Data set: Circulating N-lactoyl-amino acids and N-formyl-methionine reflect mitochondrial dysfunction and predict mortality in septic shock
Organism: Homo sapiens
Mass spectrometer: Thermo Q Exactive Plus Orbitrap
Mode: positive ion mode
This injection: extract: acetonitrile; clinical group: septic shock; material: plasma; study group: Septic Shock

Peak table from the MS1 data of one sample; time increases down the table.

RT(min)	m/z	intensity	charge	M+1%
6.89	419.177	1.4e5	-	-
6.89	689.081	1.1e5	1	24
6.89	111.092	7.7e4	-	-
6.89	343.217	5.9e4	-	-
6.89	711.063	5.1e4	-	-
6.89	429.022	5.0e4	-	-
6.89	484.116	4.7e4	-	-
6.89	161.038	4.6e4	-	-
6.89	197.053	3.9e4	-	-
6.89	175.108	3.9e4	-	-
6.89	88.022	3.5e4	-	-
6.89	108.056	3.4e4	-	-
6.89	185.056	3.0e4	-	-
6.91	257.074	3.9e5	1	8
6.91	375.018	7.6e4	-	-
6.91	188.176	6.3e4	-	-
6.91	176.103	6.1e4	-	-
6.91	289.071	4.0e4	-	-
6.91	695.098	3.8e4	-	-
6.91	288.087	3.2e4	-	-
6.91	334.137	3.1e4	-	-
6.91	87.046	3.1e4	-	-
6.93	359.043	4.2e5	-	-
6.93	104.992	3.0e5	-	-
6.93	381.025	1.8e5	-	-
6.93	211.069	1.3e5	-	-
6.93	342.188	1.2e5	-	-
6.93	359.124	1.2e5	-	-
6.93	450.158	1.2e5	-	-
6.93	320.034	1.1e5	-	-
6.93	350.228	7.9e4	-	-
6.93	129.102	7.8e4	-	-
6.93	157.074	6.1e4	-	-
6.93	227.064	5.5e4	-	-
6.93	131.053	5.1e4	-	-
6.93	356.249	3.8e4	-	-
6.93	115.123	3.6e4	-	-
6.93	261.077	3.3e4	-	-
6.93	227.043	3.1e4	-	-
6.95	331.147	3.1e5	-	-
6.95	347.121	1.7e5	1	18
6.95	317.132	1.4e5	-	-
6.95	336.008	1.2e5	-	-
6.95	232.140	9.4e4	-	-
6.95	300.167	9.3e4	-	-
6.95	171.096	8.6e4	-	-
6.95	323.152	7.4e4	-	-
6.95	333.106	6.9e4	-	-
6.95	277.139	6.2e4	-	-
6.95	111.075	5.6e4	-	-
6.95	478.991	4.8e4	-	-
6.95	262.081	4.6e4	-	-
6.95	527.158	3.7e4	-	-
6.95	263.056	3.6e4	-	-
6.95	472.985	3.6e4	-	-
6.95	460.105	3.5e4	-	-
6.98	353.141	8.2e4	-	-
6.98	339.126	3.9e4	-	-
6.98	780.551	3.1e4	-	-
6.98	632.264	3.0e4	-	-
7.00	239.139	1.1e5	-	-
7.00	403.007	6.9e4	-	-
7.00	332.193	6.1e4	-	-
7.00	82.053	3.3e4	-	-
7.02	119.082	6.5e4	-	-
7.02	203.053	5.6e4	-	-
7.02	199.069	4.8e4	-	-
7.02	436.142	4.5e4	-	-
7.02	281.048	4.4e4	-	-
7.02	332.151	4.0e4	-	-
7.02	255.133	3.6e4	-	-
7.02	190.119	3.0e4	-	-
7.04	315.186	7.4e5	1	8
7.04	291.155	2.2e5	-	-
7.04	169.058	1.5e5	-	-
7.04	297.175	1.0e5	-	-
7.04	247.140	7.7e4	-	-
7.04	185.032	6.6e4	-	-
7.04	219.134	5.8e4	-	-
7.04	314.182	5.8e4	-	-
7.04	260.161	4.6e4	-	-
7.04	339.079	4.4e4	-	-
7.04	501.198	3.4e4	-	-
7.04	146.092	3.1e4	-	-
7.06	278.987	2.8e5	1	6
7.06	304.162	8.0e4	-	-
7.06	156.071	3.6e4	-	-
7.10	322.077	5.4e4	-	-
7.13	263.013	4.6e5	1	6
7.13	114.066	4.2e5	-	-
7.13	284.995	1.6e5	-	-
7.13	306.977	8.5e4	-	-
7.13	430.161	6.3e4	-	-
7.13	375.098	6.0e4	-	-
7.13	504.180	3.1e4	-	-
7.15	170.092	8.8e5	-	-
7.15	233.150	5.8e5	1	10
7.15	178.059	2.1e5	-	-
7.15	144.102	9.4e4	-	-
7.15	194.033	5.5e4	-	-
7.15	446.135	3.7e4	-	-
7.17	242.090	1.9e5	1	10
7.17	225.123	1.6e5	1	13
7.17	120.011	4.1e4	-	-
7.17	290.146	3.4e4	-	-
7.17	239.001	3.4e4	-	-
7.19	226.116	3.4e5	1	8
7.19	204.134	3.3e5	1	9
7.19	724.722	3.2e5	2	79
7.19	109.060	1.5e5	-	-
7.19	245.132	1.4e5	-	-
7.19	120.081	8.7e4	-	-
7.19	132.102	8.1e4	-	-
7.19	133.061	7.2e4	-	-
7.19	193.010	6.5e4	-	-
7.19	182.081	5.9e4	-	-
7.21	93.065	2.1e5	-	-
7.21	196.010	1.3e5	-	-
7.21	166.086	1.2e5	-	-
7.21	90.055	1.1e5	-	-
7.21	120.066	1.1e5	-	-
7.21	223.075	4.0e4	-	-
7.21	106.050	3.8e4	-	-
7.23	302.135	1.0e5	1	14
7.23	76.039	3.4e4	-	-
7.26	251.160	6.2e4	-	-
7.26	257.180	3.8e4	-	-
7.26	78.046	3.2e4	-	-
7.37	184.073	2.1e5	-	-
7.37	304.161	1.5e5	-	-
7.37	232.140	4.4e4	-	-
7.41	288.167	2.3e5	1	10
7.41	279.154	7.2e4	-	-
7.41	266.923	3.0e4	-	-
7.45	276.155	5.0e4	-	-
7.48	250.892	8.3e4	-	-
7.48	386.124	3.2e4	-	-
7.50	129.957	3.4e4	-	-
7.52	226.988	8.3e4	-	-
7.52	250.949	7.4e4	-	-
7.52	160.901	6.8e4	-	-
7.52	142.939	5.6e4	-	-
7.52	268.915	4.7e4	-	-
7.54	144.927	6.1e5	-	-
7.54	172.108	8.0e4	-	-
7.54	184.920	7.2e4	-	-
7.54	375.224	6.0e4	-	-
7.54	188.115	6.0e4	-	-
7.54	186.995	4.4e4	-	-
7.56	204.148	2.1e5	-	-
7.56	158.129	1.2e5	-	-
7.56	226.904	7.8e4	-	-
7.56	155.129	3.9e4	-	-
7.59	274.910	6.8e4	-	-
7.61	164.930	5.6e5	-	-
7.61	234.918	2.0e5	-	-
7.61	168.946	1.9e5	-	-
7.61	164.921	8.6e4	-	-
7.61	361.019	7.4e4	-	-
7.61	244.166	5.7e4	-	-
7.61	316.921	3.6e4	-	-
7.61	242.878	3.4e4	-	-
7.63	236.998	9.7e4	-	-
7.63	78.956	6.0e4	-	-
7.65	146.926	4.9e4	-	-
7.65	242.642	3.8e4	-	-
7.67	399.144	3.1e5	1	17
7.67	246.933	4.4e4	-	-
7.67	204.923	3.2e4	-	-
7.70	284.889	6.6e4	-	-
7.76	479.003	3.6e4	-	-
7.81	122.081	7.8e5	-	-
7.81	188.139	6.3e5	1	8
7.81	164.930	6.0e5	-	-
7.81	186.912	1.8e5	-	-
7.81	180.904	1.6e5	-	-
7.81	262.907	1.1e5	-	-
7.81	202.886	5.3e4	-	-
7.81	457.022	4.8e4	-	-
7.81	258.980	4.2e4	-	-
7.83	142.948	6.1e5	-	-
7.85	174.124	3.5e5	-	-
7.85	279.686	4.9e4	-	-
7.94	306.659	6.0e4	2	23
7.94	204.134	3.0e4	-	-
7.98	144.113	4.2e4	-	-
8.02	154.061	4.2e4	-	-
8.05	219.083	3.2e5	-	-
8.05	175.091	6.1e4	-	-
8.05	235.057	5.6e4	-	-
8.05	179.090	4.7e4	-	-
8.07	197.101	6.7e5	1	7
8.07	145.108	1.3e5	-	-
8.07	175.196	8.3e4	-	-
8.07	128.101	5.8e4	-	-
8.07	217.053	5.6e4	-	-
8.07	275.038	4.9e4	-	-
8.07	175.086	4.5e4	-	-
8.07	175.150	3.6e4	-	-
8.09	297.020	3.7e4	-	-
